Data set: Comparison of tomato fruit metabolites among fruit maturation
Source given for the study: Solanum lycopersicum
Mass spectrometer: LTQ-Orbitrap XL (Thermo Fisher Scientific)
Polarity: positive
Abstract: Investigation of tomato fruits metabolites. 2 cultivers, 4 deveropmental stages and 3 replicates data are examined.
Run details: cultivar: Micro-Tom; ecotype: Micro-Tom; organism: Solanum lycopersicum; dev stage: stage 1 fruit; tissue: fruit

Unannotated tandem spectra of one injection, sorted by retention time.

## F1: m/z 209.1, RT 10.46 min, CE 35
208.8 100

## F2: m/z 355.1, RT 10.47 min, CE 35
162.7 100

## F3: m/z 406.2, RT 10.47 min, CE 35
208.8 100

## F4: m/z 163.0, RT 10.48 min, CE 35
162.6 100
155.1 1
126.9 1
135.0 1

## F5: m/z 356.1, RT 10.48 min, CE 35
163.7 100
162.7 81

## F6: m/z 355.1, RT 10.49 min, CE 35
162.7 100

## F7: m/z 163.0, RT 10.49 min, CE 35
162.7 100

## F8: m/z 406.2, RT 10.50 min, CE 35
208.8 100

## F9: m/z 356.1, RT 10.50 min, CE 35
163.7 100
162.7 81

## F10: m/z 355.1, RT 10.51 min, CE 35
162.7 100

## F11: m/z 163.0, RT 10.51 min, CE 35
162.8 100
155.0 1

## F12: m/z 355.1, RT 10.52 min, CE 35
163.7 100
162.7 94

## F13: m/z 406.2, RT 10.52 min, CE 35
208.8 100

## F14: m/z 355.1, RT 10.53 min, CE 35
162.7 100

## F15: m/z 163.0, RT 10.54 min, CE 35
162.7 100
116.9 1
84.9 1

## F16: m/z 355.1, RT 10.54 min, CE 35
163.7 100
162.7 90

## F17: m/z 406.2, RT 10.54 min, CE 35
208.8 100

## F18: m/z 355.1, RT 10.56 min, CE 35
162.7 100

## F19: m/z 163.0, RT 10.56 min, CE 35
162.7 100

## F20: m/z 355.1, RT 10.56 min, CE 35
163.7 100
162.7 95

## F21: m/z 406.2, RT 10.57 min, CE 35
208.7 100
388.1 4

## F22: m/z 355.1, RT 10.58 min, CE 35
162.7 100
354.8 10

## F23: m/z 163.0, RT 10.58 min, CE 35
162.7 100
101.0 1
116.8 1

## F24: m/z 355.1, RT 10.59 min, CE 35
163.6 100
162.7 87

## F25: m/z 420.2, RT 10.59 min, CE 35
294.6 100
270.6 27
402.5 18
258.7 15
384.7 7
240.6 6
204.8 6
252.8 5
401.8 5
276.8 4

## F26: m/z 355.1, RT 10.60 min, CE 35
162.7 100

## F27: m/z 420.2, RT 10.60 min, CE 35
419.8 100
294.7 89
270.7 25
402.4 22
258.5 16
294.1 14
384.6 8
204.7 7
240.7 6
276.7 5
252.8 4
270.1 4
401.6 4

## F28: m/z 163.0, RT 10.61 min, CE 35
162.7 100
134.9 1

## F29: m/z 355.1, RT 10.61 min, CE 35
163.6 100
162.7 83

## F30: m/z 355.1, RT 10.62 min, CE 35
162.6 100

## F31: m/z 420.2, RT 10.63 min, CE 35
294.7 100
270.6 26
402.3 21
258.7 13
240.7 7
204.7 6
252.6 6
384.7 6
276.6 5

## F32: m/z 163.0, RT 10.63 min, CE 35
162.7 100

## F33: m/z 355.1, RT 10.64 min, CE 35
163.8 100
162.7 94

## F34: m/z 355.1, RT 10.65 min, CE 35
162.7 100

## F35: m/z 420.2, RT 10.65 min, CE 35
294.6 100
270.5 26
402.4 17
258.5 16
240.5 11
384.5 6
204.8 6
252.7 5
401.8 5
276.8 4

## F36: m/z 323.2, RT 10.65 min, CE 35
322.8 100

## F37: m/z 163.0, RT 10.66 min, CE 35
162.7 100
155.0 1
107.0 1
84.9 1

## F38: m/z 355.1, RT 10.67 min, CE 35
162.7 100

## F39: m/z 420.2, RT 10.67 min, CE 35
294.6 100
419.8 83
270.6 24
402.5 20
258.7 14
240.8 12
384.6 7
252.6 6
204.7 5

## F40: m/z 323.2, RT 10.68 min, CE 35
322.8 100

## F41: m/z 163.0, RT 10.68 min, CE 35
162.7 100
144.2 1
154.9 1
142.1 1
135.1 1
161.1 1
120.9 1
86.9 1

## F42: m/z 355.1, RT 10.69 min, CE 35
162.7 100

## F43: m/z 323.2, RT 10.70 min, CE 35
322.8 100

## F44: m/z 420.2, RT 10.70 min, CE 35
294.6 100
419.8 74
240.7 24
270.6 22
402.4 21
258.6 18
252.5 8
384.7 6
204.7 6
276.7 6
269.9 4

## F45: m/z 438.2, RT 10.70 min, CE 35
275.9 100

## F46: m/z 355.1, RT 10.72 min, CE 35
162.7 100

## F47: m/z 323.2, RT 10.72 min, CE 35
322.8 100

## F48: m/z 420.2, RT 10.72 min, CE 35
294.6 100
240.6 57
270.7 24
402.5 23
258.8 10
384.5 10
401.6 7
252.6 6
222.7 5
204.7 5
258.1 5
276.7 5

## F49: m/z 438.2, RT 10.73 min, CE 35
275.8 100

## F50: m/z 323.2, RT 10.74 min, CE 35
322.8 100

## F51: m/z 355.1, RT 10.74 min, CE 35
162.7 100

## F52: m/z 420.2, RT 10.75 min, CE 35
240.7 100
294.5 95
402.4 22
270.7 20
258.7 12
384.7 9
222.7 7
258.1 7
204.7 7
401.7 6
252.6 6
276.6 4
270.0 4

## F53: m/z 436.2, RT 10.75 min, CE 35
294.6 100
418.3 9
238.7 7
258.7 6
268.7 6

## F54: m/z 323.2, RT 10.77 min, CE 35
322.8 100

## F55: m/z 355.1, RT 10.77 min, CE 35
162.6 100

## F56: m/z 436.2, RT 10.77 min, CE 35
294.6 100
418.3 11
258.7 8
238.7 7
268.7 5
256.4 5

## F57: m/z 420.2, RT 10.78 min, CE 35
240.6 100
294.7 40
402.5 13
270.6 9
222.7 7
384.6 6
258.7 5

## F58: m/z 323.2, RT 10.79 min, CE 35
322.8 100

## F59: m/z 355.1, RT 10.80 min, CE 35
162.7 100

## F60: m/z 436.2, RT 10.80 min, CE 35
294.6 100
418.3 8
258.7 7
238.7 7
268.8 6
256.5 4

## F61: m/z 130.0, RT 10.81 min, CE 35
129.6 100

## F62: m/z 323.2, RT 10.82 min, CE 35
322.8 100

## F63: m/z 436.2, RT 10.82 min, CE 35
294.6 100
418.2 10
238.7 7
258.7 7
268.7 5
256.5 4

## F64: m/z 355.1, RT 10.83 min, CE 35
162.7 100

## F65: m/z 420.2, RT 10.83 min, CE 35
240.6 100
294.7 14
402.3 9
222.6 7
384.6 5

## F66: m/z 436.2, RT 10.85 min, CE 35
294.6 100
418.3 10
258.7 8
238.8 7
268.8 5
256.5 5

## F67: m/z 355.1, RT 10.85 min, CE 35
162.7 100

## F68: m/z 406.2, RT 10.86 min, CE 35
208.7 100
388.3 6
405.9 4

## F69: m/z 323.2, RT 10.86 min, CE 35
322.8 100
304.9 1

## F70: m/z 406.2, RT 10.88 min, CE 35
208.7 100
388.3 4

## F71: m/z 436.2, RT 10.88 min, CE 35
294.6 100
418.3 11
238.7 7
258.8 7
268.7 6
390.7 5
256.5 5

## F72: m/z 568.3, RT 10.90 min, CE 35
226.8 100
388.5 29
387.7 8
550.3 8
208.8 7
190.8 4

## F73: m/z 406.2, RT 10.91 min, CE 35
208.7 100
388.1 8

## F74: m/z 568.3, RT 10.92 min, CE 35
226.7 100
388.3 34
208.8 8
550.0 7
387.4 5
